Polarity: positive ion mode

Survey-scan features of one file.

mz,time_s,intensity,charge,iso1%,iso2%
159.972,809,6.1e0,-,-,-
223.991,809,2.6e1,-,-,-
142.994,810,2.1e1,-,-,-
125.968,810,1.3e1,-,-,-
101.010,811,1.2e1,-,-,-
505.262,811,2.5e1,-,-,-
421.358,811,7.1e0,-,-,-
163.994,811,6.1e0,-,-,-
115.970,812,3.7e1,-,-,-
241.894,812,1.8e1,-,-,-
270.104,812,1.5e1,-,-,-
225.003,812,1.0e1,-,-,-
101.969,812,9.5e0,-,-,-
130.973,812,8.1e0,-,-,-
167.996,812,6.6e0,-,-,-
541.196,813,1.3e1,-,-,-
112.522,814,3.8e1,-,-,-
101.511,814,1.5e1,-,-,-
282.913,814,8.1e0,-,-,-
163.987,814,6.1e0,-,-,-
102.099,815,1.2e1,-,-,-
101.075,815,1.6e1,-,-,-
102.128,815,7.5e0,-,-,-
154.993,816,1.1e1,-,-,-
137.964,816,8.1e0,-,-,-
165.995,816,2.9e1,-,-,-
290.614,816,1.6e1,-,-,-
312.276,817,2.8e1,-,-,-
241.893,818,2.1e1,-,-,-
196.002,818,1.1e1,-,-,-
117.965,818,1.1e1,-,-,-
178.990,818,1.1e1,-,-,-
165.990,819,2.1e1,-,-,-
505.259,819,1.8e1,-,-,-
244.893,819,9.4e0,-,-,-
182.969,820,4.3e1,-,-,-
223.992,820,2.9e1,-,-,-
112.519,820,2.6e1,-,-,-
100.015,820,2.3e1,-,-,-
182.198,820,1.0e1,-,-,-
